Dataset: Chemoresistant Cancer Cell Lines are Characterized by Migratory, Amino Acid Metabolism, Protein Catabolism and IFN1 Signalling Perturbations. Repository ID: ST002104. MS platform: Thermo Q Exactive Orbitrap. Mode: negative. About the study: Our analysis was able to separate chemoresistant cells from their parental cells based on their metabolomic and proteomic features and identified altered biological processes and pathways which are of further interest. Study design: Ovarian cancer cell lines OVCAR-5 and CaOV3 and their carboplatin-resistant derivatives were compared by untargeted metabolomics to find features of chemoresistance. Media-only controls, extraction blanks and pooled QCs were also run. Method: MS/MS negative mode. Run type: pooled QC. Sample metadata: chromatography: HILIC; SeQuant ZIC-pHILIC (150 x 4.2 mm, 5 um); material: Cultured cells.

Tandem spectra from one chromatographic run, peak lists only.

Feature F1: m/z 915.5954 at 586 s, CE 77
strong (>30%): 79.957 237.091
medium (5-30%): 238.094
weak (<5%): 106.981

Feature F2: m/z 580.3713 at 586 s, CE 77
strong (>30%): 92.067 128.035
medium (5-30%): 69.012 79.957 124.934 169.209 356.109

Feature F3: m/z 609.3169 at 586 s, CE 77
strong (>30%): 79.957 237.091
weak (<5%): 117.864 128.983 238.094 249.901 318.227 356.437 434.155 474.288 474.974 499.571

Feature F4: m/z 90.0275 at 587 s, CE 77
strong (>30%): 71.013 87.009 90.028
medium (5-30%): 66.957

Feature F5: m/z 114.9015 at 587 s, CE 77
strong (>30%): 114.901
weak (<5%): 74.025 92.070 96.927 113.055

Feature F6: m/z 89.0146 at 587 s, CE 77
strong (>30%): 71.014 78.776 83.354 87.009

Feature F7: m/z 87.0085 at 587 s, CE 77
strong (>30%): 87.009
medium (5-30%): 65.878 74.736

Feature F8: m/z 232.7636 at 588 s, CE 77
strong (>30%): 132.868 134.865
weak (<5%): 92.068

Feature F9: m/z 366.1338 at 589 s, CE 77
strong (>30%): 79.957 114.936 237.091
medium (5-30%): 105.936 116.934 123.902 125.900 177.957 194.868 212.834 214.833 238.094
weak (<5%): 80.965 179.955 196.866 266.890 268.887

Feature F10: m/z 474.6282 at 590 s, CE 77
strong (>30%): 79.957 237.091
medium (5-30%): 114.936 116.934
weak (<5%): 92.067 238.095

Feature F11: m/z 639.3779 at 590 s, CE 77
strong (>30%): 115.021 187.042
medium (5-30%): 79.957 114.024 186.045 188.045 237.091 579.272
weak (<5%): 50.041 71.014 77.972 128.169 136.985 165.921 548.258 597.295

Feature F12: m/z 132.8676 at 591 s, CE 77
strong (>30%): 132.868
weak (<5%): 129.980

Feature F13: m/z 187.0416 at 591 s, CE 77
strong (>30%): 115.021 187.042
medium (5-30%): 116.024
weak (<5%): 71.014

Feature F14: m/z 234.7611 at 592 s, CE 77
strong (>30%): 134.865 136.863
medium (5-30%): 132.868

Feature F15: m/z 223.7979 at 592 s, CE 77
strong (>30%): 123.902 125.900
medium (5-30%): 223.798

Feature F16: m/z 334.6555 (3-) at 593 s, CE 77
strong (>30%): 79.957 134.865 136.863 237.091
medium (5-30%): 107.934 132.868 179.956 234.761 236.758 238.094
weak (<5%): 80.965 89.024 92.070 138.861 232.763 235.074 261.885

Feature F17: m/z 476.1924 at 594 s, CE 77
strong (>30%): 79.957 237.091
medium (5-30%): 81.953 114.936 116.934 238.094
weak (<5%): 239.086

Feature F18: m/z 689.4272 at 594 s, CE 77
strong (>30%): 79.957 237.091
weak (<5%): 238.095

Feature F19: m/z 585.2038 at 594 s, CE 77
strong (>30%): 132.868
medium (5-30%): 61.948 92.067 92.970 114.936 128.034 209.246
weak (<5%): 135.132

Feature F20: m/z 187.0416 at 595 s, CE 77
strong (>30%): 115.021 187.042
medium (5-30%): 71.014 114.024
weak (<5%): 116.024

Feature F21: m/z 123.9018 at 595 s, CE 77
strong (>30%): 123.902
weak (<5%): 89.024 92.066

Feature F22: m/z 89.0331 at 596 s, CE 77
strong (>30%): 71.014 87.008
medium (5-30%): 78.111

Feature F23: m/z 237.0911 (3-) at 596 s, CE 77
strong (>30%): 79.957 237.091
medium (5-30%): 136.862
weak (<5%): 134.865

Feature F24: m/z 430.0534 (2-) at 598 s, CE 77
strong (>30%): 79.957 132.868 134.865 235.076
medium (5-30%): 81.953 92.069 97.005 112.587 128.035 173.938 236.079 237.091 257.729 303.751 710.617

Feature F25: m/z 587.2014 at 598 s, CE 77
strong (>30%): 134.865
medium (5-30%): 132.868 144.051 569.947

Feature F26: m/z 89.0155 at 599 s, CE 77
strong (>30%): 55.794 71.014 87.009

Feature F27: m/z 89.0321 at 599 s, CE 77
strong (>30%): 71.014 87.009

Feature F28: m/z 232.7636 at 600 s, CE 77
strong (>30%): 132.868 134.865

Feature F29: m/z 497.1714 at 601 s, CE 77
strong (>30%): 79.957 237.091
medium (5-30%): 92.069 238.093
weak (<5%): 114.936 116.934

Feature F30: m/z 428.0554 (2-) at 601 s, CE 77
strong (>30%): 79.957 128.035 235.075
medium (5-30%): 92.068 132.867 237.091 299.013
weak (<5%): 87.150 127.991 510.244

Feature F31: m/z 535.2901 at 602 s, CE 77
strong (>30%): 82.954
medium (5-30%): 66.959 79.957
weak (<5%): 237.091

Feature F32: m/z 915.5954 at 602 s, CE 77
strong (>30%): 79.957 237.091
medium (5-30%): 92.067 106.981 238.094
weak (<5%): 80.965

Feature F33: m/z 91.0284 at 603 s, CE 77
strong (>30%): 91.028
medium (5-30%): 64.933 72.017 73.018 75.903

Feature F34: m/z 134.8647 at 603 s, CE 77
strong (>30%): 134.865

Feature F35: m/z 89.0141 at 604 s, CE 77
strong (>30%): 71.014 87.009
medium (5-30%): 72.993

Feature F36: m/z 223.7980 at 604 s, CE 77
strong (>30%): 123.902 125.900
medium (5-30%): 223.798
weak (<5%): 83.050

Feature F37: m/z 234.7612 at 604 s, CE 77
strong (>30%): 134.865 136.863
medium (5-30%): 132.868

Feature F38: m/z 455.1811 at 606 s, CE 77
strong (>30%): 79.957 114.936 237.091
medium (5-30%): 66.959 82.954 116.934 123.902 203.869 205.867 212.834
weak (<5%): 56.014 105.936 115.133 199.117 214.831 238.094

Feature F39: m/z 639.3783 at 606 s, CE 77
strong (>30%): 92.065 115.020 187.042
medium (5-30%): 56.063 67.011 79.957 92.071 96.120 114.024 186.045 189.896 317.880 481.048 626.098

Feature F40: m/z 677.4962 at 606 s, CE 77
strong (>30%): 79.957 92.067 237.091
medium (5-30%): 83.050 104.987 150.996 183.783 196.029 213.838 567.261 572.172

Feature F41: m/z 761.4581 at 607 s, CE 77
strong (>30%): 82.954
medium (5-30%): 66.959 92.067
weak (<5%): 79.957

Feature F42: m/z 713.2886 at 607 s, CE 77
strong (>30%): 79.957 237.091
medium (5-30%): 80.965 92.067 238.094
weak (<5%): 102.925 118.857 176.079 658.385

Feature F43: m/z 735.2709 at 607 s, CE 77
strong (>30%): 79.957 237.091
weak (<5%): 83.097 96.009 155.925 378.358

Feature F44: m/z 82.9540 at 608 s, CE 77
strong (>30%): 82.954
medium (5-30%): 66.959

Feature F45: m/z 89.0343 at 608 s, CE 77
strong (>30%): 71.014 87.009
medium (5-30%): 58.795 63.550 63.842

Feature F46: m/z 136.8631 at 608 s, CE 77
strong (>30%): 136.863
weak (<5%): 93.035

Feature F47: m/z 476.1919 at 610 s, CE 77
strong (>30%): 79.957 237.091
medium (5-30%): 81.953 238.094
weak (<5%): 80.965 239.086

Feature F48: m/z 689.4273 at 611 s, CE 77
strong (>30%): 79.957 237.091
medium (5-30%): 92.068
weak (<5%): 80.965 238.095

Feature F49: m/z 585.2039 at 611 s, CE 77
strong (>30%): 132.868
medium (5-30%): 54.968 92.064 92.070 134.865 278.080 291.713 464.824
weak (<5%): 57.086

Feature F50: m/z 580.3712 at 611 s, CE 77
strong (>30%): 79.957 128.035
medium (5-30%): 56.081 70.015 82.954 128.084 237.090 326.799 469.177

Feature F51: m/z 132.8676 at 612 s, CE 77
strong (>30%): 132.868
weak (<5%): 115.021

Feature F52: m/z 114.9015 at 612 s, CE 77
strong (>30%): 114.901
weak (<5%): 74.025 92.066 93.079 97.931

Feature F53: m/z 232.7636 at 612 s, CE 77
strong (>30%): 132.868 134.865

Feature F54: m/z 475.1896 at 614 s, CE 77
strong (>30%): 79.957 237.091
medium (5-30%): 238.094

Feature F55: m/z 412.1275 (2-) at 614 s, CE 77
strong (>30%): 130.087
medium (5-30%): 79.957 87.009 92.065 114.936 128.035 203.353 237.091 499.703 577.659
weak (<5%): 64.624 125.900 128.351 221.539 308.537 321.774

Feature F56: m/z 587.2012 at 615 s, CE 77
strong (>30%): 134.865
medium (5-30%): 132.868 159.816 201.770 224.079 224.142 226.844

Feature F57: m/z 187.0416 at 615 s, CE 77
strong (>30%): 115.021 187.042
medium (5-30%): 71.014 114.024
weak (<5%): 116.024

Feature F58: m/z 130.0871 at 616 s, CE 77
strong (>30%): 130.087
weak (<5%): 63.414 73.988 96.645 102.236 116.241

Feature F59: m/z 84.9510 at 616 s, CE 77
strong (>30%): 68.956 84.951
weak (<5%): 52.961

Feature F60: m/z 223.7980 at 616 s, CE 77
strong (>30%): 123.902 125.900
medium (5-30%): 223.797
weak (<5%): 130.087 134.866

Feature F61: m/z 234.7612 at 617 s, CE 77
strong (>30%): 134.865 136.863
medium (5-30%): 132.868
weak (<5%): 79.957

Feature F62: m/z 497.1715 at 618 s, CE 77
strong (>30%): 79.957 237.091
medium (5-30%): 92.069 114.936 238.094
weak (<5%): 80.965 92.063

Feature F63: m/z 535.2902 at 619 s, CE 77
strong (>30%): 82.954
medium (5-30%): 66.959 79.957 237.090
weak (<5%): 92.067
